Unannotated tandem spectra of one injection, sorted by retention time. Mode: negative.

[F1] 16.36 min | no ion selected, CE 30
mz	Height
59.0150	29
100.9332	59
112.9880	87
127.0013	32
129.9751	15
130.9422	73
248.9607	25
255.2326	63
279.2316	42
283.2640	100
284.2643	18
316.9395	14
459.3355	38
728.5895	22

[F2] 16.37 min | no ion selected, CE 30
mz	Height
59.0160	24
100.9347	74
112.9861	97
127.0044	27
129.9688	20
130.9444	62
180.9745	17
248.9618	32
255.2303	63
279.2278	51
281.2455	20
283.2641	100
284.2637	31
459.3291	67

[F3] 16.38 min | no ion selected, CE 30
mz	Height
59.0152	24
100.9347	58
112.9844	100
126.9948	17
129.9751	16
130.9440	40
248.9595	23
255.2332	49
256.2337	15
279.2324	34
283.2601	87
284.2666	19
316.9512	13
459.3197	27

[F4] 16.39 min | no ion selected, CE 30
mz	Height
59.0126	15
100.9332	34
112.9866	71
127.0037	19
130.9440	48
180.9703	15
248.9662	30
255.2325	62
279.2300	30
281.2488	21
283.2633	100
284.2689	15
316.9542	14
459.3325	25

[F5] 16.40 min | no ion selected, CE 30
mz	Height
59.0154	21
100.9324	72
112.9849	83
126.9986	20
130.9427	53
141.0147	14
248.9620	25
255.2300	64
256.2343	15
279.2330	30
281.2467	20
283.2635	100
284.2671	18
459.3311	36

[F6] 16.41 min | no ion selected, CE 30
mz	Height
100.9349	64
112.9842	90
126.9999	22
130.9426	84
248.9573	29
255.2344	81
256.2377	22
279.2382	30
281.2432	25
283.2649	100
284.2653	28
459.3248	54
527.4459	62
528.4536	25

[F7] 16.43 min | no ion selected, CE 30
mz	Height
59.0137	17
100.9327	46
112.9850	99
130.9453	77
248.9605	17
255.2290	53
256.2346	17
279.2366	28
281.2415	19
283.2620	100
284.2736	27
459.3316	38
527.4458	78
528.4575	22

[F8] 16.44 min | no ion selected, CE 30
mz	Height
59.0149	24
100.9339	48
112.9863	91
126.9996	17
130.9439	77
248.9694	18
255.2312	79
279.2293	30
281.2433	23
283.2639	100
284.2634	21
459.3223	52
527.4483	93
528.4403	36

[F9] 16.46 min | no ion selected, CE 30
mz	Height
59.0156	22
100.9359	55
112.9865	100
130.9432	63
234.9830	16
248.9634	22
255.2320	73
279.2419	26
281.2488	22
283.2656	98
284.2744	16
459.3324	44
527.4484	76
528.4509	28

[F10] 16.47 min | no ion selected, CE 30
mz	Height
99.9246	15
100.9317	64
102.9562	16
112.9865	100
126.9996	20
130.9460	69
248.9549	24
255.2337	58
279.2344	35
281.2496	21
283.2666	86
284.2759	26
459.3273	53
527.4477	37

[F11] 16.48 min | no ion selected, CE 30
mz	Height
59.0154	29
100.9344	78
112.9857	97
126.9967	17
130.9473	65
234.9832	21
248.9593	21
255.2338	78
279.2373	31
281.2545	24
283.2615	100
284.2667	24
459.3244	41
527.4490	37

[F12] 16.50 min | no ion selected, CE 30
mz	Height
59.0121	14
100.9329	55
112.9845	100
129.9744	15
130.9430	65
234.9809	15
248.9583	24
255.2328	55
279.2365	27
283.2654	92
284.2691	17
316.9567	17
459.3320	34
527.4516	18

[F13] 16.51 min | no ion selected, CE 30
mz	Height
99.9253	15
100.9325	49
112.9852	84
126.9989	18
130.9442	50
248.9628	21
255.2339	56
256.2325	16
279.2312	22
281.2484	19
283.2651	100
284.2618	18
302.9747	15
459.3263	38

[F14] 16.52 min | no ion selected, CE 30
mz	Height
59.0141	23
100.9333	54
112.9851	100
126.9988	19
130.9421	69
180.9720	15
248.9662	29
255.2340	56
279.2344	22
281.2472	14
283.2628	87
284.2801	15
316.9454	18
459.3292	35

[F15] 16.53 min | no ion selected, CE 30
mz	Height
59.0133	24
100.9338	68
112.9849	89
126.9981	16
130.9435	54
199.1703	16
248.9593	20
255.2363	61
279.2276	26
281.2545	18
283.2646	100
284.2675	31
302.9630	18
459.3276	36

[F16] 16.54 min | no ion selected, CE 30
mz	Height
100.9342	49
112.9843	71
126.9981	19
130.9439	56
180.9724	17
248.9701	22
255.2354	56
279.2336	25
281.2577	17
283.2637	100
284.2659	17
316.9476	14
370.9551	16
459.3285	38

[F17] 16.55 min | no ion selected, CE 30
mz	Height
59.0110	11
100.9347	45
101.9325	10
112.9858	68
126.9977	15
130.9429	40
234.9807	11
248.9592	22
255.2356	51
279.2355	23
283.2631	100
284.2653	10
316.9526	10
459.3282	25

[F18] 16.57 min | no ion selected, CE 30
mz	Height
59.0153	18
100.9331	57
112.9868	100
127.0014	24
130.9453	69
248.9650	20
255.2328	59
279.2350	27
281.2519	17
283.2628	76
284.2683	24
302.9677	20
459.3337	37
460.3271	22

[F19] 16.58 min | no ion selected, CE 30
mz	Height
100.9321	49
112.9848	77
127.0028	16
130.9429	55
234.9834	16
248.9583	27
255.2351	62
279.2257	22
281.2540	11
283.2655	100
284.2668	35
316.9521	15
459.3235	38
460.3206	16

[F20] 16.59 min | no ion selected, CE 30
mz	Height
59.0133	35
100.9354	64
112.9835	100
129.9774	16
130.9407	47
234.9772	23
248.9644	33
255.2326	54
279.2283	22
281.2504	28
283.2622	91
284.2691	31
459.3336	33
460.3360	20

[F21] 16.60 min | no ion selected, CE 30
mz	Height
59.0153	20
100.9330	79
112.9842	88
127.0004	26
130.9431	73
141.0179	16
248.9649	25
255.2345	81
256.2416	16
279.2397	27
281.2489	21
283.2662	100
284.2634	20
459.3196	40

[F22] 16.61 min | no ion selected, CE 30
mz	Height
59.0148	22
99.9276	14
100.9333	60
112.9862	98
126.9986	23
130.9429	52
199.1741	12
234.9750	21
248.9608	19
255.2311	57
279.2335	31
283.2647	100
284.2733	20
459.3294	34

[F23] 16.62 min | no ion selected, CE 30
mz	Height
59.0153	23
100.9345	66
112.9854	99
126.9982	20
130.9422	54
248.9609	27
255.2353	91
279.2352	30
281.2415	15
283.2660	100
284.2743	27
302.9655	17
459.3286	37
460.3356	17

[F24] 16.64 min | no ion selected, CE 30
mz	Height
59.0142	19
100.9327	54
112.9852	65
127.0013	22
130.9450	44
141.0168	13
248.9676	18
255.2306	48
279.2315	15
281.2467	14
283.2632	100
284.2610	18
459.3363	42
460.3363	14

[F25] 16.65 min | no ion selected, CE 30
mz	Height
59.0133	30
100.9345	80
112.9852	90
127.0039	27
130.9441	62
141.0144	18
180.9707	25
248.9556	34
255.2332	70
279.2391	33
283.2617	100
284.2700	33
316.9448	24
459.3375	41

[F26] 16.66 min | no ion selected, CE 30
mz	Height
59.0131	29
100.9338	61
102.9534	17
112.9847	100
126.9993	35
130.9460	57
141.0127	30
248.9592	39
255.2335	56
279.2330	32
283.2637	85
284.2712	18
316.9557	26
459.3292	32

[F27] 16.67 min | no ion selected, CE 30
mz	Height
59.0144	49
100.9324	64
102.9540	20
112.9846	100
126.9987	53
130.9420	52
141.0147	51
180.9810	12
248.9576	29
255.2317	40
279.2285	29
281.2462	18
283.2641	73
459.3476	21

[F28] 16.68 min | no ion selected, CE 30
mz	Height
59.0137	68
100.9306	35
112.9854	58
127.0000	90
130.9417	30
141.0141	100
248.9638	26
255.2314	20
262.9827	17
279.2286	17
283.2657	27
316.9478	12
330.9644	10
459.3409	13

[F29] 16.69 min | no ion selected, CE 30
mz	Height
59.0148	31
100.9340	15
112.9869	12
127.0012	55
130.9418	8
141.0157	100
209.0049	7
223.0207	10
276.9925	6
291.0072	14
305.0211	12
373.0091	8
387.0318	10
459.3253	7

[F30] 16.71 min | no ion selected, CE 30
mz	Height
59.0145	24
112.9851	8
127.0007	46
141.0159	100
142.0175	5
209.0020	8
223.0195	12
291.0039	13
305.0227	18
358.9917	4
373.0111	13
387.0252	11
455.0168	7
469.0295	8

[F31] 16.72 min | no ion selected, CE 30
mz	Height
59.0133	22
100.9346	4
112.9849	11
127.0012	55
141.0158	100
142.0176	7
209.0038	8
223.0157	12
276.9897	6
291.0082	14
305.0231	13
358.9863	4
373.0099	10
387.0290	9

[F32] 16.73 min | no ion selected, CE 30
mz	Height
59.0138	36
112.9839	19
127.0010	57
141.0160	100
142.0229	5
194.9931	5
209.0071	6
223.0233	7
276.9965	9
291.0146	6
305.0259	9
358.9942	5
373.0062	5
387.0251	5

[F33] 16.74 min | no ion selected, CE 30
mz	Height
59.0128	70
112.9886	39
126.9989	67
141.0145	100
142.0204	11
156.9832	17
173.0072	15
173.9687	10
174.9886	14
188.9703	12
201.0246	11
202.9838	41
217.0006	60
231.9761	20

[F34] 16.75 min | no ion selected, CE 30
mz	Height
59.0132	39
156.9818	26
158.9971	16
160.9762	11
173.0138	23
173.9766	9
174.9911	16
188.9778	18
202.9857	55
217.0020	100
218.0054	9
346.9559	11
360.9771	18
374.9858	19

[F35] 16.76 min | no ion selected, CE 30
mz	Height
59.0150	18
156.9809	23
158.9989	13
160.9767	7
173.0114	26
174.9906	20
188.9719	14
202.9863	48
217.0018	100
346.9610	13
360.9765	28
374.9944	28
518.9650	8
532.9917	10

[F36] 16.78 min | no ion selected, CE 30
mz	Height
59.0136	15
142.9655	7
156.9831	20
158.9952	13
173.0134	24
174.9914	16
188.9697	16
202.9860	45
217.0024	100
346.9579	9
360.9756	25
374.9963	24
518.9669	9
532.9800	9

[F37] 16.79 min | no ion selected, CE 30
mz	Height
59.0145	17
144.9805	9
156.9791	23
158.9985	17
173.0101	24
174.9904	20
188.9718	17
202.9871	60
217.0017	100
346.9624	13
360.9806	24
374.9933	29
532.9771	10
676.9606	9

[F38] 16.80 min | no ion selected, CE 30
mz	Height
59.0131	21
156.9817	34
158.9975	13
173.0113	24
174.9901	23
188.9691	19
202.9868	69
217.0031	100
218.0077	10
346.9603	17
360.9736	32
374.9976	26
518.9637	11
532.9850	9

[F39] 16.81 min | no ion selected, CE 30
mz	Height
59.0144	21
142.9660	9
156.9807	34
158.9961	16
160.9748	9
173.0113	30
174.9903	20
188.9685	20
202.9861	68
217.0017	100
332.9389	8
346.9646	19
360.9695	24
374.9883	33

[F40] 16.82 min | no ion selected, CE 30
mz	Height
59.0129	31
156.9844	22
158.9984	17
160.9792	11
173.0118	19
173.9715	16
174.9893	26
188.9690	21
202.9856	68
217.0027	100
346.9648	10
360.9801	26
374.9911	32
532.9803	11

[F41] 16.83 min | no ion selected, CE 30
mz	Height
59.0135	48
115.9649	28
156.9852	27
158.9961	16
160.9730	14
173.0149	16
173.9704	35
174.9874	16
188.9733	31
202.9881	74
217.0006	100
231.9795	20
360.9731	25
374.9938	20

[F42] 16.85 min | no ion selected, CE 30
mz	Height
59.0146	48
115.9674	21
156.9833	25
158.9931	14
159.9538	17
160.9715	13
173.0081	20
173.9724	61
174.9961	22
188.9694	43
202.9849	82
217.0048	100
231.9781	31
375.0039	16

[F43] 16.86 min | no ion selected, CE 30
mz	Height
59.0137	84
115.9655	24
156.9800	21
158.9937	16
159.9561	30
173.9729	44
174.9578	22
188.9756	40
202.9846	76
203.9425	16
217.0006	100
217.9655	17
231.9749	38
360.9802	17

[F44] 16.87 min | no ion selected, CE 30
mz	Height
59.0138	100
115.9661	28
124.9642	17
156.9855	25
159.9554	23
160.9669	17
173.9734	73
174.9864	41
188.9684	48
202.9868	98
217.0035	98
217.9573	19
231.9777	31
240.9737	19

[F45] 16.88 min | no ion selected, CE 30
mz	Height
59.0125	100
115.9653	22
124.9604	33
154.9333	18
156.9810	31
173.0153	22
173.9725	35
174.9697	40
182.9638	29
188.9789	55
202.9858	83
217.0032	77
217.9662	30
231.9715	40

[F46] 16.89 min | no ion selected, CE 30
mz	Height
59.0131	95
110.9471	37
112.9410	39
115.9644	27
124.9597	47
156.9792	33
173.9722	50
174.9646	36
182.9646	31
188.9702	45
202.9843	100
217.0035	90
217.9712	21
240.9689	21

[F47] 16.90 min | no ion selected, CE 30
mz	Height
59.0132	100
110.9426	30
124.9590	34
126.9571	32
158.9211	29
173.9762	29
174.9747	45
182.9599	54
184.9627	29
188.9690	30
202.9875	58
217.0069	80
231.9837	31
240.9629	27

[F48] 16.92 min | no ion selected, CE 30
mz	Height
59.0138	100
110.9412	24
124.9595	43
126.9570	31
156.9286	24
168.9498	28
174.9618	29
182.9618	64
186.9538	25
188.9713	39
202.9882	55
212.9342	26
217.0024	69
240.9722	31

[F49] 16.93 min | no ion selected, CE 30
mz	Height
59.0137	100
110.9441	18
124.9583	42
126.9531	22
130.9596	29
154.9298	22
158.9189	19
174.9548	23
182.9614	56
184.9597	31
188.9722	31
202.9857	47
217.0054	59
240.9721	29

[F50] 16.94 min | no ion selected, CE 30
mz	Height
59.0139	100
124.9630	31
126.9577	29
130.9561	28
154.9375	29
170.9474	21
173.9709	21
174.9851	22
182.9593	35
184.9612	21
188.9699	45
202.9890	42
217.0037	81
226.9494	26

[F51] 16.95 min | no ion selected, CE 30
mz	Height
59.0129	100
110.9409	20
124.9568	30
130.9624	20
145.9444	20
158.9255	22
174.9673	33
182.9640	45
184.9569	30
188.9731	22
202.9166	25
202.9874	67
217.0028	62
240.9668	27

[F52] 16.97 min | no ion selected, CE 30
mz	Height
59.0131	100
126.9524	17
130.9650	20
132.9748	13
141.0155	13
156.9803	20
158.9941	13
173.0144	15
182.9604	15
188.9728	17
202.9925	42
216.9988	33
231.9804	13
240.9728	15

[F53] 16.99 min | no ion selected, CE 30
mz	Height
59.0142	100
114.9600	16
127.0069	20
128.9463	16
156.9843	20
158.9968	19
173.0054	37
173.9689	33
182.9603	23
184.9584	33
188.9707	29
202.9845	45
216.9996	66
228.9485	20

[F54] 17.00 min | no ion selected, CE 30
mz	Height
59.0128	100
110.9429	29
116.9625	28
130.9655	32
141.0273	24
156.9816	24
173.0176	24
174.9849	47
182.9633	29
188.9696	43
202.9855	58
217.0018	57
231.9735	24
240.9744	29

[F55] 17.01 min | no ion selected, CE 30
mz	Height
59.0127	100
110.9491	14
114.9415	14
124.9649	33
126.9476	14
142.9763	19
156.9792	23
172.9973	33
182.9680	28
184.9614	19
188.9669	46
189.9526	19
202.9935	70
217.0009	65

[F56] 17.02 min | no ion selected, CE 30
mz	Height
59.0126	100
112.9892	24
124.9560	47
127.0042	18
129.9781	18
132.9761	18
156.9870	41
160.9654	18
170.9348	18
174.9600	18
182.9712	24
188.9772	35
202.9846	59
217.0066	76

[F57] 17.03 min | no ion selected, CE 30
mz	Height
59.0181	100
112.9848	90
116.9622	30
124.9609	50
128.9641	40
130.9628	40
141.0045	40
156.9858	40
174.9539	36
174.9887	64
188.9796	80
202.9717	40
203.0066	32
216.9939	40

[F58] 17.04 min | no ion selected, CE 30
mz	Height
59.0109	80
110.9476	13
116.9447	20
116.9759	20
124.9461	27
128.9592	20
141.0020	27
174.9872	20
186.9872	20
188.9810	40
202.9840	80
217.0067	100
346.9701	20
402.8539	20

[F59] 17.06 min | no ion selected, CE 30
mz	Height
59.0141	100
100.9181	13
110.9409	13
112.9768	40
126.9972	40
128.9640	27
156.9823	27
173.0090	27
174.9559	40
188.9591	27
203.0040	27
217.0024	47
240.9661	33
260.8595	20

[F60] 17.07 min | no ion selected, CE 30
mz	Height
59.0159	100
99.9236	12
112.9891	25
116.9232	25
134.8675	25
156.9747	25
158.9180	19
158.9929	19
173.0218	19
174.9654	72
182.9654	25
188.9651	38
202.9994	49
217.0084	62

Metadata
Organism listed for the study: Drosophila melanogaster
Mass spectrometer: Waters Xevo QTofMS
Sample: age: 7 days; strain: w1118; genotype: wild-type; organism: Drosophila melanogaster; sex: male
Project: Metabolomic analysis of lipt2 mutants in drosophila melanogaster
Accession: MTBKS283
